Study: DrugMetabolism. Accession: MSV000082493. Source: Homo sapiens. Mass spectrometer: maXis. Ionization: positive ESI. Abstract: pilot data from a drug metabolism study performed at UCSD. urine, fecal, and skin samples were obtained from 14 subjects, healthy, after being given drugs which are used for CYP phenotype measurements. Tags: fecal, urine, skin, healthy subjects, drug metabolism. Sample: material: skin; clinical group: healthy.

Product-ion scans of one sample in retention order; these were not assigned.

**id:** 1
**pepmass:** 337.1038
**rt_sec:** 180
mz | Abund %
:-: | :-:
337.1051 | 100
335.2247 | 1
335.1824 | 17
335.1053 | 1
321.0905 | 1
319.1461 | 1
313.2031 | 1
299.1349 | 1
293.1394 | 1
287.1037 | 1
281.1313 | 1
280.2052 | 1
279.1124 | 1
275.1248 | 1
255.1502 | 1
248.1601 | 1
237.1572 | 1
231.0646 | 1
219.0817 | 1
212.1205 | 1
208.0992 | 1
207.1355 | 1
207.0889 | 1
200.0913 | 1
198.0796 | 1
181.0477 | 1
181.0149 | 1
161.1339 | 1
151.1214 | 1
147.0422 | 1
146.0882 | 1
145.0950 | 1
137.0946 | 1
135.0722 | 1
125.0840 | 1
97.0605 | 1

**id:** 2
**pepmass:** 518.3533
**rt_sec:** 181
mz | Abund %
:-: | :-:
518.3549 | 100
516.3697 | 6
516.3270 | 4
516.2919 | 6
516.2546 | 4
511.2719 | 4
503.3468 | 4
503.2985 | 5
502.3359 | 13
501.3260 | 80
501.2531 | 4
485.2218 | 4
459.2854 | 4
435.8812 | 5
397.2437 | 6
368.6794 | 4
309.1906 | 7
306.1365 | 8
305.1342 | 12
265.1594 | 6
233.0817 | 6
221.1443 | 5
219.1639 | 8
209.0801 | 5
191.1046 | 4
177.1109 | 24
175.1333 | 14
134.0866 | 7
133.0831 | 45
131.1032 | 29
131.0681 | 5
117.0892 | 8
90.0573 | 4
89.0552 | 13
87.0776 | 10
87.0419 | 4

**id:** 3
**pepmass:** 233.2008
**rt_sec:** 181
mz | Abund %
:-: | :-:
233.2011 | 100
231.2116 | 2
231.1848 | 1
225.1025 | 2
222.0557 | 1
214.0881 | 1
200.0480 | 1
199.0817 | 2
197.0127 | 1
191.0687 | 2
189.0925 | 2
182.0431 | 2
173.1269 | 2
168.1003 | 1
160.0564 | 2
155.1094 | 2
152.1218 | 2
151.1227 | 11
109.0985 | 2
109.0252 | 1
105.0263 | 2
96.0779 | 1

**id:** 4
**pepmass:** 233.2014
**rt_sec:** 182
mz | Abund %
:-: | :-:
233.2004 | 100
226.2723 | 1
220.0867 | 2
217.1112 | 2
213.0772 | 2
212.0883 | 2
206.1261 | 3
203.0624 | 3
197.1159 | 2
197.0117 | 5
189.0483 | 3
185.0749 | 3
173.9666 | 3
172.0331 | 2
152.1243 | 2
151.1229 | 4
115.0578 | 2
110.0313 | 2
105.0284 | 3
104.0352 | 4
83.0835 | 2

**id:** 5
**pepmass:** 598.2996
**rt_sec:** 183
mz | Abund %
:-: | :-:
598.3018 | 61
596.3534 | 10
596.3256 | 8
596.2910 | 9
596.2571 | 7
595.3545 | 19
595.2412 | 8
579.3036 | 4
535.2554 | 4
501.2054 | 5
465.0256 | 5
452.8948 | 6
437.1783 | 6
416.1781 | 4
401.9073 | 4
377.1620 | 4
369.2277 | 5
353.1967 | 4
349.1645 | 6
338.1064 | 5
337.1099 | 14
330.2195 | 4
307.1634 | 5
293.1576 | 5
287.1352 | 5
281.1590 | 8
277.0977 | 4
257.0514 | 5
233.0775 | 4
185.0760 | 10
184.0717 | 100
179.1315 | 4
163.0400 | 6
150.0959 | 4
149.0983 | 4
133.0864 | 6

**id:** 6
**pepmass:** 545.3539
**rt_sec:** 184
mz | Abund %
:-: | :-:
545.3472 | 20
543.2744 | 6
542.2507 | 8
452.9087 | 4
369.2558 | 3
345.1593 | 4
338.1108 | 18
337.1032 | 100
333.0753 | 4
325.1271 | 4
309.2084 | 6
279.1580 | 4
249.1431 | 4
239.1409 | 3
233.0781 | 17
232.1210 | 3
221.1346 | 7
219.1526 | 4
199.1272 | 5
181.0508 | 5
178.1135 | 7
177.1092 | 36
175.1323 | 26
175.0998 | 11
166.0885 | 3
161.1151 | 4
153.0890 | 5
134.0842 | 4
133.0843 | 62
131.1048 | 20
131.0696 | 5
117.0929 | 5
102.0652 | 4
89.0554 | 29
87.0760 | 12
87.0410 | 9

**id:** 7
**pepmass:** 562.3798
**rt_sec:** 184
mz | Abund %
:-: | :-:
562.3802 | 100
560.3443 | 9
560.3143 | 6
559.2886 | 4
546.3442 | 4
545.3533 | 50
444.2383 | 5
408.0500 | 4
381.1888 | 4
380.1883 | 3
365.1295 | 5
353.1523 | 4
352.1481 | 4
351.2099 | 4
350.1614 | 4
338.1080 | 5
337.1048 | 55
321.1786 | 4
315.0787 | 4
292.1536 | 5
283.1766 | 4
265.1670 | 5
265.1382 | 3
233.0720 | 6
221.1388 | 5
183.0708 | 3
177.1123 | 5
175.1310 | 19
166.0889 | 5
151.0315 | 3
144.0756 | 3
133.0822 | 34
131.1032 | 14
131.0706 | 4
89.0548 | 12
87.0762 | 10

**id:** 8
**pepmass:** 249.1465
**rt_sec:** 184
mz | Abund %
:-: | :-:
249.1447 | 100
241.0237 | 4
238.0905 | 9
236.0924 | 5
232.0716 | 5
231.1862 | 8
230.1167 | 5
218.1005 | 13
213.1836 | 5
209.0820 | 4
209.0076 | 4
205.1198 | 5
202.1040 | 4
197.0107 | 10
178.0101 | 6
167.1037 | 9
167.0639 | 5
161.0884 | 6
161.0543 | 5
160.9935 | 7
157.0512 | 11
154.0867 | 5
153.0865 | 9
151.0148 | 5
129.0638 | 5
129.0163 | 5
122.0207 | 6
97.0586 | 5

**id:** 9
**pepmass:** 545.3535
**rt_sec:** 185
mz | Abund %
:-: | :-:
545.3558 | 8
543.2894 | 5
543.2068 | 6
542.3199 | 5
511.2907 | 3
503.9359 | 6
489.2674 | 3
447.1857 | 3
441.6854 | 4
435.1811 | 3
405.1535 | 3
391.1880 | 3
387.2025 | 3
373.1666 | 6
373.1157 | 3
370.1979 | 3
366.2467 | 3
339.1098 | 4
338.1084 | 29
337.1061 | 100
305.1345 | 4
278.1337 | 3
265.1714 | 3
233.0775 | 12
219.1531 | 3
181.0458 | 6
177.1120 | 20
153.0964 | 4
135.0819 | 3
134.0890 | 5
133.0844 | 15
131.1031 | 12
100.1105 | 4
89.0545 | 10
87.0767 | 5
80.0510 | 3

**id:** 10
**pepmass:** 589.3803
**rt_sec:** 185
mz | Abund %
:-: | :-:
589.3800 | 93
587.3815 | 13
587.3016 | 24
586.3005 | 11
586.2648 | 10
545.3456 | 19
413.2735 | 14
402.0358 | 11
377.1581 | 9
367.2754 | 12
361.1645 | 11
358.2318 | 12
351.2198 | 17
337.1108 | 14
313.7286 | 9
309.1907 | 15
307.1223 | 9
277.1337 | 10
276.1299 | 15
263.1841 | 20
245.0325 | 12
221.1371 | 47
219.1582 | 15
195.0988 | 15
177.1099 | 54
175.1297 | 46
163.0401 | 9
143.1067 | 12
133.0836 | 100
132.1085 | 13
131.1043 | 71
121.0644 | 11
117.0880 | 22
111.0392 | 10
89.0559 | 95
87.0774 | 45

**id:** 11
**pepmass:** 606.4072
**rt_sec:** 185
mz | Abund %
:-: | :-:
606.4083 | 100
604.6524 | 5
604.3389 | 8
603.2927 | 8
600.3185 | 5
590.3969 | 10
589.3868 | 20
583.1808 | 4
537.1799 | 5
499.3252 | 4
465.1410 | 6
413.2777 | 4
398.2592 | 4
393.1867 | 7
367.2162 | 8
366.1384 | 4
365.1387 | 13
363.1131 | 5
347.1585 | 5
341.0230 | 5
338.1085 | 5
337.1017 | 8
289.1290 | 4
265.1768 | 9
239.1552 | 6
221.1384 | 7
181.0416 | 9
178.1134 | 6
177.1119 | 10
175.1318 | 19
143.1013 | 4
133.0843 | 22
131.1064 | 13
125.0938 | 4
89.0557 | 19
87.0812 | 6

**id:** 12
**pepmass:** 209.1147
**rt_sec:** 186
mz | Abund %
:-: | :-:
209.1136 | 100
191.1421 | 26
190.1331 | 7
180.1404 | 7
166.1290 | 9
163.1466 | 6
157.0552 | 9
149.0949 | 10
149.0586 | 74
138.0623 | 13
133.1002 | 13
130.9981 | 6
130.9646 | 7
128.0932 | 11
127.0664 | 10
123.0814 | 9
121.0982 | 6
105.0312 | 36
99.0775 | 6
93.0620 | 8

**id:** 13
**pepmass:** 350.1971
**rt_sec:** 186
mz | Abund %
:-: | :-:
350.1940 | 100
348.1758 | 6
333.1815 | 5
333.1315 | 4
331.1780 | 6
303.1163 | 8
300.1369 | 4
277.1039 | 7
271.0695 | 4
270.1699 | 4
269.0850 | 4
268.1190 | 7
233.2333 | 7
233.1505 | 5
232.0744 | 4
218.1712 | 6
205.1233 | 5
202.0908 | 4
198.1593 | 5
198.0762 | 4
195.1033 | 4
184.0933 | 4
179.0826 | 6
165.0864 | 4
162.0485 | 4
159.1209 | 5
157.1027 | 5
156.0849 | 5
149.0566 | 5
137.0910 | 4
134.0615 | 4
129.0498 | 4
123.1161 | 8
105.0275 | 5
85.0594 | 4
83.0899 | 4

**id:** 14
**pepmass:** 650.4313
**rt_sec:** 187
mz | Abund %
:-: | :-:
650.4378 | 29
648.3401 | 5
647.3478 | 9
640.1772 | 2
634.4039 | 6
633.4002 | 7
600.3257 | 2
584.6961 | 3
407.2091 | 2
397.2247 | 3
367.2142 | 2
365.1392 | 3
354.1148 | 2
353.2246 | 5
339.1043 | 4
338.1692 | 2
338.1080 | 21
337.1043 | 100
335.1862 | 5
335.1494 | 3
309.1690 | 4
305.1228 | 3
277.1046 | 3
265.1487 | 3
250.1167 | 3
231.0581 | 3
211.1015 | 2
209.0802 | 2
184.0732 | 4
177.1126 | 11
175.1361 | 4
161.1089 | 3
133.0841 | 12
131.1065 | 7
125.0574 | 4
89.0551 | 6

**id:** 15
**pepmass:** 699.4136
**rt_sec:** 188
mz | Abund %
:-: | :-:
699.4142 | 100
697.3912 | 1
697.3578 | 1
697.1796 | 1
696.4644 | 3
696.3523 | 1
695.4487 | 1
687.7545 | 1
633.6022 | 1
600.8203 | 1
597.2073 | 1
445.8553 | 1
443.2201 | 1
441.2110 | 1
413.2370 | 1
392.2261 | 1
389.1164 | 1
384.1701 | 1
383.1969 | 2
369.2118 | 1
367.1621 | 1
365.1991 | 1
343.1164 | 1
339.1922 | 1
337.2156 | 1
337.1048 | 1
324.1917 | 1
300.6798 | 1
300.1840 | 1
282.1897 | 1
254.1722 | 1
221.1552 | 1
221.1338 | 1
199.0594 | 1
135.0776 | 1
131.0844 | 1

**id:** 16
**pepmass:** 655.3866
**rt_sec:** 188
mz | Abund %
:-: | :-:
655.3878 | 100
653.3904 | 5
653.3226 | 6
653.2285 | 2
652.4355 | 2
652.3881 | 3
652.3069 | 5
572.6399 | 2
531.7578 | 2
510.3106 | 2
501.1257 | 2
432.0624 | 2
429.1563 | 2
425.1619 | 2
399.1032 | 2
387.2175 | 2
369.2438 | 2
365.1330 | 3
350.1998 | 2
339.1068 | 5
338.1069 | 15
337.1050 | 16
335.2082 | 2
324.0717 | 2
309.1701 | 2
297.0614 | 2
289.1281 | 2
247.1263 | 2
228.2041 | 2
211.0750 | 2
184.0668 | 3
164.0717 | 2
150.0951 | 2
131.1083 | 2
123.0396 | 2
95.9853 | 2

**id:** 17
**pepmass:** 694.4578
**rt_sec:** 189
mz | Abund %
:-: | :-:
694.4592 | 100
692.4016 | 20
691.3615 | 17
691.3076 | 13
651.3214 | 12
519.2881 | 12
491.8481 | 13
451.0610 | 12
427.1356 | 15
410.1831 | 11
393.1970 | 15
391.1827 | 11
383.2100 | 17
380.2037 | 19
379.2043 | 13
367.2058 | 18
365.1916 | 18
353.1859 | 21
352.2169 | 12
351.2159 | 29
349.1979 | 13
337.1079 | 12
322.1641 | 16
300.0910 | 14
287.1600 | 12
285.1532 | 18
271.0613 | 13
269.1387 | 11
262.1628 | 17
255.1167 | 16
177.1073 | 17
176.0787 | 11
167.1077 | 22
131.1027 | 16
89.0543 | 17
87.0822 | 14

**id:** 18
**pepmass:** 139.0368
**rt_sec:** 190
mz | Abund %
:-: | :-:
139.0374 | 100
124.0384 | 6
121.0279 | 14
120.9803 | 7
95.0465 | 36

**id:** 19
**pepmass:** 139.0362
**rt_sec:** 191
mz | Abund %
:-: | :-:
139.0383 | 100
121.0273 | 14
120.0397 | 6
108.0321 | 9
96.0527 | 9
95.0581 | 13
95.0438 | 30

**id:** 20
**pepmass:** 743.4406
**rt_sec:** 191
mz | Abund %
:-: | :-:
743.4423 | 100
740.4125 | 7
740.3409 | 8
740.2216 | 5
697.1318 | 5
630.3182 | 5
569.3005 | 5
551.9722 | 5
548.0960 | 6
528.4690 | 8
513.7148 | 6
513.3174 | 5
513.1904 | 5
489.2943 | 5
488.2711 | 6
482.5233 | 5
462.0417 | 6
451.1027 | 5
450.2688 | 6
446.1850 | 5
433.2537 | 10
419.2456 | 5
402.2458 | 4
401.1979 | 5
372.0978 | 4
367.1844 | 10
361.1386 | 7
360.0411 | 5
356.1101 | 5
355.1198 | 9
349.1611 | 7
327.1248 | 5
323.0959 | 10
303.1945 | 4
143.1020 | 5
83.0451 | 4

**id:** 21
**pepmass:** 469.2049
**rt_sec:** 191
mz | Abund %
:-: | :-:
469.2079 | 100
467.2643 | 70
467.2239 | 40
466.3055 | 9
466.2528 | 12
466.2114 | 5
451.1886 | 8
449.2643 | 9
425.2128 | 8
391.6752 | 5
389.2533 | 5
372.2033 | 7
371.1436 | 6
369.1889 | 7
361.2367 | 5
352.1897 | 7
327.1782 | 5
316.1164 | 7
309.1859 | 7
309.1491 | 6
280.0884 | 6
267.1788 | 5
267.1563 | 5
265.1350 | 6
239.1245 | 6
235.8167 | 6
191.1042 | 8
174.0752 | 7
173.1001 | 6
169.0849 | 9
155.0961 | 5
154.0924 | 6
149.0572 | 8
139.1095 | 5
133.0832 | 11
89.0552 | 11

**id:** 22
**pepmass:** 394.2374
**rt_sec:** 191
mz | Abund %
:-: | :-:
394.2339 | 33
392.7271 | 14
392.2091 | 100
391.2033 | 25
387.6944 | 15
376.2786 | 13
362.2148 | 13
359.2177 | 17
343.1899 | 19
341.0819 | 16
321.1308 | 16
307.1428 | 16
303.0963 | 14
293.1507 | 19
289.0809 | 15
284.0339 | 14
277.2103 | 14
276.1148 | 13
271.1042 | 14
262.1578 | 17
253.0758 | 14
233.0776 | 14
223.0952 | 18
217.0922 | 15
209.1295 | 28
208.0902 | 16
206.1604 | 14
181.1227 | 13
177.1115 | 27
149.0546 | 15
137.0969 | 20
133.0797 | 16
102.0886 | 13
97.0277 | 15
89.0574 | 14
87.0717 | 13

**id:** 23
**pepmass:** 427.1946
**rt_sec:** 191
mz | Abund %
:-: | :-:
427.1935 | 100
425.2183 | 16
403.0990 | 3
397.4594 | 2
391.2419 | 3
380.2300 | 3
343.1989 | 3
342.1234 | 2
319.1975 | 2
301.1607 | 3
299.1143 | 2
298.1517 | 3
268.1243 | 4
256.2247 | 2
254.1677 | 2
247.0900 | 2
239.1163 | 3
239.0913 | 2
233.0723 | 3
207.0925 | 2
205.0691 | 3
203.1295 | 3
201.0762 | 3
197.0953 | 2
189.1047 | 4
183.0613 | 2
171.1022 | 4
168.0645 | 2
163.0505 | 3
162.0775 | 2
161.0914 | 2
152.1271 | 2
151.0717 | 2
127.0754 | 4
125.0928 | 2
80.0527 | 3

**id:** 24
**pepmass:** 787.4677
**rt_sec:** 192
mz | Abund %
:-: | :-:
787.4651 | 100
785.3431 | 5
784.7584 | 5
784.4938 | 7
784.3951 | 6
783.5182 | 6
736.2202 | 5
727.9448 | 5
618.8965 | 6
567.0740 | 5
491.3140 | 5
451.2689 | 8
449.2625 | 5
447.2404 | 6
419.2052 | 5
409.2310 | 6
403.1853 | 5
398.9001 | 5
393.1941 | 5
391.1602 | 7
381.1865 | 6
371.2089 | 5
365.1948 | 5
351.8776 | 7
351.2105 | 6
342.2206 | 5
304.1835 | 5
285.0300 | 5
229.1555 | 5
219.1519 | 6
207.1317 | 5
168.1042 | 6
164.0430 | 5
105.0683 | 5
84.0482 | 5
83.0455 | 6

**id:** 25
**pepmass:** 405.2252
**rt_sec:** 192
mz | Abund %
:-: | :-:
405.2251 | 100
403.2679 | 20
403.1731 | 20
389.2044 | 13
388.2037 | 9
387.2023 | 96
380.7280 | 10
369.1955 | 12
367.1720 | 9
322.2023 | 9
320.2082 | 10
320.1818 | 7
289.1080 | 11
278.1884 | 8
245.1363 | 22
231.1253 | 24
231.1029 | 9
227.1313 | 16
217.1071 | 19
213.1140 | 43
199.0959 | 13
191.1179 | 7
189.1133 | 9
184.0717 | 11
177.1099 | 18
175.0932 | 8
164.9883 | 11
163.0755 | 10
157.0877 | 11
133.0833 | 48
102.0651 | 13
99.0433 | 7
90.0606 | 7
89.0561 | 12
87.0767 | 11
80.0484 | 7

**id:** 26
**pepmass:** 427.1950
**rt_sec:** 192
mz | Abund %
:-: | :-:
427.1911 | 100
425.2197 | 29
424.7225 | 3
424.2773 | 5
391.2592 | 5
375.2103 | 3
335.2138 | 8
331.2565 | 3
297.1715 | 3
279.1250 | 3
275.1356 | 4
269.1309 | 4
265.1422 | 4
260.1209 | 4
254.0573 | 4
245.0680 | 4
243.0939 | 4
241.1259 | 5
241.0969 | 3
237.0803 | 6
235.1310 | 4
231.0553 | 4
227.0387 | 4
223.1351 | 4
209.1206 | 3
209.0752 | 6
181.0928 | 3
177.0474 | 3
163.0421 | 4
155.1059 | 3
149.0552 | 4
140.0789 | 5
133.0801 | 5
125.0917 | 3
124.0795 | 8
111.0775 | 9

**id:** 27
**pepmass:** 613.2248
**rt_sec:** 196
mz | Abund %
:-: | :-:
611.3459 | 3
610.3781 | 3
338.1076 | 7
337.1067 | 29
336.1844 | 3
335.1837 | 34
301.1151 | 4
300.1138 | 11
299.1104 | 100

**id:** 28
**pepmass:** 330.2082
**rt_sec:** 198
mz | Abund %
:-: | :-:
330.2092 | 100
312.2547 | 5
311.1902 | 2
308.2270 | 3
304.1448 | 2
295.1906 | 3
293.1657 | 2
287.1185 | 2
277.2219 | 2
229.0799 | 3
215.1146 | 2
213.0773 | 3
196.0908 | 2
195.1008 | 2
189.1359 | 7
189.0941 | 2
188.1278 | 12
187.1467 | 2
186.1486 | 2
171.1039 | 2
170.1150 | 4
169.1329 | 2
158.1512 | 2
153.0016 | 2
152.1059 | 2
151.1162 | 2
149.0953 | 2
149.0549 | 6
145.9696 | 2
144.9910 | 24
142.0884 | 2
137.0908 | 2
135.1137 | 3
125.0570 | 2
121.0984 | 2
81.0647 | 3

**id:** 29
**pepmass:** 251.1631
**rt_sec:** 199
mz | Abund %
:-: | :-:
251.1627 | 100
249.0687 | 4
245.1379 | 5
238.0977 | 16
235.1674 | 13
234.1558 | 5
233.1638 | 6
231.0504 | 4
229.0964 | 7
221.0843 | 4
211.9810 | 4
198.0955 | 4
192.0390 | 5
179.0589 | 6
179.0350 | 4
168.1179 | 4
153.0622 | 5
143.0766 | 5
138.0528 | 5
107.0780 | 6
107.0397 | 6

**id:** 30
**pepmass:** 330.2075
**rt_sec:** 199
mz | Abund %
:-: | :-:
330.2062 | 100
328.6528 | 8
319.1892 | 6
312.2544 | 9
312.1801 | 8
311.1895 | 6
305.2150 | 5
295.2306 | 12
295.1902 | 9
293.2219 | 6
293.1955 | 6
275.2011 | 8
275.1114 | 5
269.1251 | 5
265.1749 | 9
257.0629 | 5
244.1077 | 6
224.1476 | 6
212.1319 | 5
206.1088 | 5
202.1152 | 5
189.1199 | 7
188.1246 | 6
183.1160 | 7
171.1352 | 7
170.1168 | 31
154.1367 | 6
151.0719 | 5
149.0567 | 27
144.9901 | 38
139.1088 | 11
135.0850 | 7
125.0950 | 5
113.0464 | 8
95.0508 | 6
83.0145 | 9

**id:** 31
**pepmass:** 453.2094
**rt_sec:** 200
mz | Abund %
:-: | :-:
453.2085 | 100
451.3208 | 3
451.2679 | 69
451.1878 | 3
450.7239 | 3
450.2393 | 3
450.2237 | 3
435.1526 | 3
433.2533 | 8
399.2406 | 2
395.1765 | 3
393.2317 | 3
393.2018 | 5
377.2047 | 4
374.1486 | 3
336.1885 | 6
335.1817 | 17
308.2392 | 2
287.2381 | 3
267.1225 | 3
265.1422 | 3
265.0920 | 3
251.1214 | 4
245.1516 | 2
226.1086 | 3
217.1278 | 3
213.1058 | 3
209.0754 | 14
205.1029 | 3
163.1107 | 4
162.0587 | 2
151.0764 | 2
143.0660 | 2
135.0820 | 3
101.0569 | 4
87.0416 | 3

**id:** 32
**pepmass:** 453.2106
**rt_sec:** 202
mz | Abund %
:-: | :-:
453.2101 | 100
451.2661 | 45
451.1953 | 10
450.2997 | 2
450.2498 | 6
434.2663 | 2
414.1283 | 2
408.8916 | 2
396.2243 | 2
393.2130 | 3
337.1795 | 2
336.2034 | 3
335.1844 | 9
333.2135 | 3
332.6508 | 2
332.1315 | 2
325.1928 | 2
309.1646 | 6
308.0943 | 2
293.2132 | 2
292.2564 | 2
291.1483 | 3
285.0170 | 2
267.0617 | 2
249.1112 | 2
248.1653 | 2
243.1340 | 2
235.0933 | 3
213.1435 | 2
209.0776 | 3
207.1407 | 2
191.0996 | 2
167.0617 | 2
153.0938 | 2
119.0883 | 2
93.0663 | 2

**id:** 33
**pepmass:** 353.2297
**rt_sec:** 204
mz | Abund %
:-: | :-:
353.2296 | 100
351.2137 | 18
351.1385 | 3
339.1950 | 2
335.2195 | 2
335.0948 | 3
334.6879 | 2
334.1878 | 2
333.1827 | 2
322.0435 | 2
321.1444 | 2
317.1682 | 2
293.1725 | 3
285.1823 | 2
254.2070 | 2
254.0803 | 2
253.1675 | 2
249.1241 | 2
237.0078 | 2
236.1330 | 2
221.1102 | 2
211.1093 | 2
209.1111 | 3
204.9889 | 2
203.1141 | 2
201.1301 | 2
197.1222 | 2
193.0847 | 2
191.0954 | 2
167.0595 | 2
163.0708 | 2
149.0554 | 3
143.1004 | 2
127.0724 | 3
101.0606 | 2
99.0393 | 1

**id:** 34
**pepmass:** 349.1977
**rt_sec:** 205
mz | Abund %
:-: | :-:
349.1976 | 100
347.6787 | 3
347.2657 | 3
347.2131 | 3
347.1783 | 11
347.1469 | 21
331.1857 | 4
326.6747 | 3
322.0520 | 3
304.1538 | 4
294.0946 | 3
277.2231 | 6
258.1659 | 2
258.1375 | 2
258.1137 | 3
255.0768 | 3
251.2677 | 3
235.0955 | 2
226.0556 | 2
225.1516 | 2
209.1132 | 3
205.1558 | 2
198.1510 | 2
194.1430 | 2
191.1093 | 3
173.1146 | 8
171.0983 | 4
171.0652 | 2
167.1078 | 2
163.1029 | 2
157.1208 | 2
155.1013 | 9
139.1059 | 4
129.0522 | 6
121.0998 | 3
113.0934 | 4

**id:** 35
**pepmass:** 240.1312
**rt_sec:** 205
mz | Abund %
:-: | :-:
164.0769 | 7
163.0739 | 100
117.0882 | 13
105.0306 | 19

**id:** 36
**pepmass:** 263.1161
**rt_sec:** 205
mz | Abund %
:-: | :-:
263.1154 | 22
261.1091 | 100

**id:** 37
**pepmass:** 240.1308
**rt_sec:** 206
mz | Abund %
:-: | :-:
164.0766 | 10
163.0743 | 100
123.0432 | 3
117.0888 | 11
106.0335 | 2
105.0303 | 25

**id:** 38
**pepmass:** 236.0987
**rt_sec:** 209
mz | Abund %
:-: | :-:
236.0983 | 100
231.0639 | 13
228.0639 | 16
227.0608 | 26
222.1061 | 39
209.1160 | 12
209.0458 | 12
205.0386 | 13
199.9316 | 10
195.1052 | 13
195.0167 | 9
193.9753 | 11
182.1220 | 13
178.9827 | 11
175.1104 | 10
167.1038 | 23
164.0788 | 12
163.0748 | 55
157.0966 | 13
153.0201 | 9
147.0779 | 14
146.0585 | 9
135.1164 | 15
125.0926 | 69
105.0307 | 36
97.0979 | 10
83.0802 | 18

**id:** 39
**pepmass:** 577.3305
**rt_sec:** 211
mz | Abund %
:-: | :-:
575.3727 | 4
575.3176 | 36
574.3535 | 3
574.3080 | 6
560.4249 | 3
560.3151 | 6
559.2934 | 3
557.3043 | 3
541.2661 | 4
540.2930 | 3
539.3060 | 3
521.0394 | 4
508.2465 | 4
455.7701 | 3
401.2000 | 3
398.3558 | 3
398.1984 | 3
373.2164 | 3
366.1425 | 6
365.1351 | 15
359.1453 | 3
338.1096 | 16
337.1057 | 100
331.1186 | 7
315.1789 | 4
307.1862 | 3
263.1325 | 3
262.1143 | 8
261.1095 | 50
232.1319 | 4
231.1212 | 4
219.1012 | 4
199.1283 | 3
180.1101 | 4
177.1668 | 4
169.0549 | 4

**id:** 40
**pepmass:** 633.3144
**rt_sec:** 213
mz | Abund %
:-: | :-:
633.3112 | 100
631.3994 | 6
631.3139 | 17
630.8027 | 18
630.2931 | 17
623.3245 | 6
622.8167 | 22
622.3213 | 27
622.2502 | 6
613.3162 | 6
611.3129 | 7
599.2931 | 6
597.2977 | 10
546.2928 | 7
443.2374 | 8
442.2166 | 6
441.2209 | 7
365.1351 | 7
347.1772 | 6
341.1668 | 7
337.1009 | 7
323.1159 | 10
303.1486 | 7
272.1288 | 8
253.8058 | 6
237.1006 | 6
227.1253 | 5
213.1128 | 11
209.1209 | 6
206.0876 | 16
199.1249 | 6
195.1203 | 6
193.0855 | 8
175.0978 | 7
151.0692 | 6
133.0834 | 8
